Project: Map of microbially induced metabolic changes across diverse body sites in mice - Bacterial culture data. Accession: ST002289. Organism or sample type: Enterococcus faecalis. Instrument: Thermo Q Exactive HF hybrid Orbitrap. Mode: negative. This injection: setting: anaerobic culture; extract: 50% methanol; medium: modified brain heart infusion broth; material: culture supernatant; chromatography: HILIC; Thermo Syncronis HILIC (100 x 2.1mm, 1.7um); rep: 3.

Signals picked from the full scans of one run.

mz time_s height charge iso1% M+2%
498.015 363 1.4e4 - - -
259.056 363 1.3e4 - - -
493.262 363 1.3e4 - - -
100.953 363 1.3e4 - - -
404.844 363 1.1e4 - - -
138.906 363 1.0e4 - - -
201.037 363 9.9e4 - - -
253.082 364 1.8e4 - - -
453.234 365 6.9e4 1 26 -
144.943 365 6.6e4 - - -
314.207 365 5.4e4 1 18 -
360.195 365 2.2e4 - - -
113.007 365 2.1e4 - - -
192.932 365 1.8e4 - - -
453.197 365 1.4e4 - - -
340.223 366 5.5e4 1 19 -
147.941 366 2.1e4 - - -
339.152 366 1.5e4 - - -
206.996 366 1.3e4 - - -
311.100 366 3.2e4 1 12 -
327.063 366 2.3e4 - - -
118.930 366 1.5e4 - - -
188.932 367 1.0e5 - - -
414.064 367 3.0e4 1 14 -
306.093 367 2.2e4 - - -
112.963 367 1.9e4 - - -
299.097 367 1.8e4 - - -
150.055 368 2.5e4 - - -
258.097 368 1.7e4 - - -
503.286 369 8.7e4 1 26 -
229.045 369 3.6e4 - - -
172.985 369 3.1e4 - - -
274.889 369 2.1e4 - - -
302.150 369 1.4e4 - - -
571.273 369 1.2e4 - - -
242.077 369 2.0e4 - - -
396.187 371 1.2e4 - - -
391.172 371 1.1e4 - - -
247.111 371 1.0e4 - - -
306.156 372 7.8e4 1 15 -
123.911 372 2.1e4 - - -
352.161 372 1.4e4 - - -
351.113 372 1.2e4 - - -
112.975 372 1.1e4 - - -
84.990 372 9.0e4 - - -
283.126 372 4.1e4 - - -
112.963 373 8.1e4 - - -
261.127 373 5.9e4 1 15 -
342.876 373 5.7e4 - - -
151.996 373 2.8e4 - - -
363.113 373 2.7e4 - - -
308.959 373 2.2e4 - - -
273.072 373 1.9e4 - - -
426.837 373 1.3e4 - - -
262.910 373 1.1e4 - - -
267.091 374 1.8e4 - - -
329.114 374 1.5e4 - - -
179.879 374 1.4e4 - - -
283.119 374 2.9e4 1 22 -
89.040 375 1.1e4 - - -
180.876 376 7.7e4 - - -
634.322 376 3.8e4 1 40 -
453.197 376 3.7e4 1 18 -
328.902 376 2.9e4 - - -
376.946 376 2.1e4 - - -
293.149 376 1.7e4 - - -
243.061 376 1.1e4 - - -
472.831 376 1.1e4 - - -
113.007 376 9.8e4 - - -
224.998 376 6.0e4 - - -
702.309 376 1.4e4 1 42 -
194.891 376 1.2e4 - - -
475.179 377 1.2e4 - - -
121.913 378 9.0e4 - - -
123.911 378 3.7e4 - - -
263.139 378 2.2e4 - - -
152.977 378 1.5e4 - - -
190.842 378 1.4e4 - - -
98.906 378 1.4e4 - - -
89.009 378 1.0e4 - - -
84.990 378 9.5e4 - - -
129.975 378 3.2e4 - - -
324.906 378 2.2e4 - - -
327.905 378 2.1e4 - - -
112.996 378 1.7e4 - - -
100.933 378 1.4e4 - - -
423.944 378 1.4e4 - - -
165.902 378 1.3e4 - - -
130.963 378 1.0e4 - - -
287.970 379 3.1e4 - - -
256.919 379 1.9e4 - - -
254.904 379 1.4e4 - - -
251.803 379 1.2e4 - - -
682.812 380 2.0e4 - - -
698.863 380 1.7e4 - - -
316.165 380 1.7e4 - - -
292.985 380 8.1e4 - - -
112.993 380 4.2e4 - - -
356.006 380 3.3e4 - - -
490.273 380 2.4e4 - - -
179.883 380 1.8e4 - - -
248.887 380 1.3e4 - - -
344.217 380 1.0e4 - - -
605.872 381 3.2e4 - - -
158.014 381 1.8e4 - - -
491.931 381 1.3e4 - - -
530.863 381 8.6e4 - - -
333.924 381 4.7e4 - - -
428.959 381 4.0e4 - - -
235.119 381 2.2e4 - - -
146.908 381 1.7e4 - - -
423.944 381 1.6e4 - - -
358.179 381 1.5e4 - - -
330.898 381 1.4e4 - - -
621.846 381 1.4e4 - - -
632.921 381 1.3e4 - - -
460.881 381 1.2e4 - - -
148.906 381 1.1e4 - - -
740.844 382 9.6e4 - - -
724.870 382 9.5e4 1 15 -
557.257 382 5.1e4 1 28 -
598.851 382 4.9e4 - - -
490.273 382 3.7e4 - - -
355.957 382 2.7e4 - - -
510.879 382 2.4e4 - - -
732.857 382 2.3e4 - - -
422.937 382 2.3e4 - - -
331.001 382 2.1e4 - - -
394.194 382 2.0e4 - - -
538.886 382 1.6e4 - - -
234.100 382 1.5e4 - - -
706.850 382 1.5e4 - - -
734.825 382 1.3e4 - - -
464.876 382 1.2e4 - - -
279.109 383 7.3e4 1 12 -
688.830 383 6.5e4 1 14 -
614.824 383 3.4e4 - - -
666.838 383 3.1e4 - - -
625.244 383 2.2e4 1 32 -
470.899 383 1.9e4 - - -
113.307 383 1.5e4 - - -
435.892 383 1.3e4 - - -
332.999 383 1.2e4 - - -
664.869 383 2.1e4 - - -
564.934 383 1.9e4 - - -
112.665 383 1.6e4 - - -
444.889 383 1.5e4 - - -
690.876 383 1.2e4 - - -
693.231 383 1.2e4 - - -
334.918 384 7.7e4 - - -
360.972 384 5.9e4 - - -
112.991 384 2.6e4 - - -
112.975 384 2.5e4 - - -
112.996 384 2.3e4 - - -
444.933 384 2.0e4 - - -
578.866 384 1.7e4 - - -
181.018 384 1.6e4 - - -
266.937 384 1.4e4 - - -
317.052 384 1.3e4 - - -
624.034 384 1.3e4 - - -
606.873 384 1.0e4 - - -
662.827 384 1.0e4 - - -
469.898 385 5.4e4 - - -
470.893 385 5.3e4 - - -
496.947 385 3.2e4 - - -
159.868 385 2.9e4 - - -
534.065 385 2.7e4 - - -
606.867 385 2.7e4 - - -
249.033 385 2.3e4 - - -
248.887 385 2.0e4 - - -
367.905 385 1.8e4 - - -
180.927 385 1.6e4 - - -
556.047 385 1.5e4 - - -
622.841 385 1.4e4 - - -
748.830 385 1.1e4 - - -
182.976 385 3.9e4 - - -
112.977 385 3.1e4 - - -
522.912 385 2.4e4 - - -
352.085 385 2.4e4 - - -
704.804 385 1.8e4 - - -
485.872 385 1.5e4 1 40 -
690.828 385 1.2e4 - - -
741.847 385 1.2e4 - - -
229.118 385 1.2e4 - - -
220.964 385 1.1e4 - - -
84.990 386 9.3e4 - - -
266.931 386 5.9e4 - - -
488.059 386 3.1e4 - - -
398.885 386 1.3e4 - - -
89.008 386 1.0e4 - - -
112.978 386 4.0e4 - - -
512.921 386 1.9e4 - - -
542.244 386 1.2e4 - - -
274.888 386 1.1e4 - - -
159.869 387 4.9e4 - - -
478.850 387 4.5e4 - - -
192.928 387 3.8e4 - - -
265.936 387 3.4e4 - - -
486.867 387 2.5e4 - - -
568.829 387 2.5e4 - - -
602.052 387 1.7e4 - - -
112.665 387 1.2e4 - - -
402.906 388 5.4e4 - - -
546.837 388 3.8e4 - - -
392.894 388 3.2e4 - - -
112.975 388 2.9e4 - - -
129.962 388 2.6e4 - - -
112.995 388 2.6e4 - - -
636.817 388 2.6e4 - - -
554.854 388 2.5e4 - - -
334.925 388 2.0e4 - - -
580.908 388 1.6e4 - - -
112.995 388 2.6e4 - - -
418.879 388 2.2e4 - - -
100.933 388 1.0e4 - - -
102.948 389 1.1e5 - - -
192.928 389 4.2e4 - - -
500.842 389 3.0e4 - - -
306.156 389 2.0e4 - - -
249.032 389 1.7e4 - - -
181.017 389 1.4e4 - - -
112.995 390 3.1e4 - - -
408.867 390 1.1e4 - - -
94.980 390 4.2e4 - - -
198.944 391 1.7e4 - - -
399.090 391 1.2e4 - - -
112.993 392 2.8e4 - - -
112.975 392 2.0e4 - - -
113.011 392 1.5e4 - - -
364.868 392 1.4e4 - - -
162.968 392 1.2e4 - - -
300.191 392 5.2e4 1 15 -
123.911 392 3.3e4 - - -
368.179 392 1.8e4 - - -
112.665 392 1.2e4 - - -
280.907 393 8.2e4 - - -
466.077 393 6.4e4 - - -
112.977 393 2.4e4 - - -
625.333 393 1.9e4 1 31 -
279.134 393 1.7e4 - - -
98.906 393 1.6e4 - - -
248.887 393 1.5e4 - - -
553.859 393 1.4e4 - - -
327.133 393 1.3e4 - - -
562.811 393 1.2e4 - - -
188.948 393 1.2e4 - - -
400.086 393 1.2e4 - - -
282.905 393 1.1e4 - - -
638.815 393 1.0e4 - - -
410.863 393 1.0e5 - - -
130.957 393 8.8e4 - - -
331.106 393 5.1e4 - - -
420.072 393 3.6e4 - - -
331.103 393 3.1e4 - - -
432.855 393 2.0e4 - - -
172.985 393 1.4e4 - - -
148.043 393 1.2e4 - - -
630.798 393 1.1e4 - - -
618.026 393 1.0e4 - - -
299.918 394 3.1e4 - - -
84.990 395 8.6e4 - - -
350.892 395 2.4e4 - - -
219.983 395 1.5e4 - - -
550.039 395 1.3e4 - - -
140.985 395 1.1e4 - - -
494.824 395 1.1e4 - - -
314.182 395 1.0e4 - - -
195.113 395 1.0e4 - - -
281.110 395 6.1e4 1 13 -
192.928 395 4.7e4 - - -
179.055 395 3.5e4 - - -
112.995 395 2.5e4 - - -
349.098 395 2.2e4 - - -
417.085 395 1.3e4 - - -
121.913 396 6.8e4 - - -
399.094 396 2.5e4 - - -
268.177 396 2.2e4 - - -
482.051 396 2.2e4 - - -
112.993 396 1.9e4 - - -
259.918 396 1.7e4 - - -
542.244 396 1.1e4 - - -
467.081 396 1.1e4 - - -
112.977 397 1.9e4 - - -
112.978 397 2.3e4 - - -
112.963 398 9.5e4 - - -
329.110 398 2.4e4 - - -
112.995 398 1.9e4 - - -
397.097 398 1.2e4 - - -
442.892 399 9.1e4 - - -
390.879 399 9.1e4 - - -
458.866 399 7.3e4 - - -
376.902 399 4.9e4 - - -
226.801 399 4.8e4 - - -
316.873 399 4.3e4 - - -
324.888 399 4.3e4 - - -
392.876 399 2.8e4 - - -
338.865 399 2.7e4 - - -
256.901 399 2.6e4 - - -
406.853 399 2.3e4 - - -
444.889 399 2.3e4 - - -
400.834 399 1.7e4 - - -
452.848 399 1.4e4 - - -
250.883 399 1.1e4 - - -
261.123 399 1.0e5 1 13 -
136.909 399 9.5e4 - - -
312.863 399 6.3e4 - - -
182.896 399 6.0e4 - - -
314.860 399 5.2e4 - - -
354.847 399 4.7e4 - - -
356.844 399 4.5e4 - - -
370.821 399 3.2e4 - - -
372.818 399 2.5e4 - - -
92.920 399 2.2e4 - - -
300.883 399 2.2e4 - - -
438.808 399 1.7e4 - - -
330.202 399 1.3e4 - - -
178.903 399 1.2e4 - - -
219.844 400 7.0e4 - - -
209.833 400 6.6e4 - - -
292.805 400 6.3e4 - - -
234.847 400 4.7e4 - - -
256.820 400 4.6e4 - - -
236.844 400 4.5e4 - - -
258.817 400 4.0e4 - - -
296.799 400 4.0e4 - - -
221.841 400 3.6e4 - - -
310.776 400 2.5e4 - - -
163.846 400 2.5e4 - - -
82.972 400 2.4e4 - - -
138.906 400 2.4e4 - - -
102.937 400 2.3e4 - - -
265.850 400 2.1e4 - - -
247.111 400 1.8e4 - - -
120.928 400 1.4e4 - - -
176.889 400 1.1e4 - - -
346.742 400 1.1e4 - - -
121.943 400 1.0e4 - - -
435.991 400 3.7e4 - - -
211.873 400 2.2e4 - - -
498.636 400 2.0e4 - - -
493.950 400 2.0e4 - - -
497.675 400 1.5e4 - - -
330.752 401 9.8e4 - - -
288.768 401 9.1e4 - - -
444.672 401 8.3e4 - - -
460.646 401 8.1e4 - - -
160.879 401 8.1e4 - - -
162.877 401 7.5e4 - - -
120.927 401 6.8e4 - - -
302.744 401 6.4e4 - - -
462.643 401 6.1e4 - - -
398.693 401 5.0e4 - - -
160.803 401 4.6e4 - - -
183.834 401 2.8e4 - - -
448.666 401 2.6e4 - - -
164.874 401 2.5e4 - - -
161.849 401 2.3e4 - - -
590.540 401 2.3e4 - - -
362.700 401 2.2e4 - - -
286.139 401 1.7e4 - - -
497.944 401 1.7e4 - - -
472.625 401 1.6e4 - - -
439.985 401 1.5e4 - - -
203.843 401 1.5e4 - - -
336.713 401 1.5e4 - - -
199.856 401 1.4e4 - - -
495.678 401 1.4e4 - - -
222.794 401 1.3e4 - - -
480.614 401 1.2e4 - - -
162.855 401 1.2e4 - - -
160.854 401 1.1e4 - - -
492.720 401 1.1e4 - - -
434.635 401 1.1e4 - - -
162.851 401 1.1e4 - - -
177.912 401 1.1e4 - - -
550.552 401 1.0e4 - - -
300.747 402 1.1e5 - - -
112.896 402 1.1e5 - - -
402.687 402 9.7e4 - - -
378.033 402 9.2e4 - - -
228.812 402 9.1e4 - - -
458.649 402 8.0e4 - - -
518.604 402 7.2e4 - - -
388.711 402 6.7e4 - - -
404.684 402 6.6e4 - - -
358.706 402 6.6e4 - - -
382.719 402 6.1e4 - - -
170.854 402 5.7e4 - - -
360.703 402 5.7e4 - - -
156.877 402 4.8e4 - - -
416.664 402 4.7e4 - - -
476.620 402 4.1e4 - - -
418.661 402 4.0e4 - - -
534.578 402 3.5e4 - - -
356.709 402 3.3e4 - - -
332.749 402 3.1e4 - - -
474.622 402 3.1e4 - - -
592.537 402 3.0e4 - - -
478.617 402 3.0e4 - - -
420.658 402 2.9e4 - - -
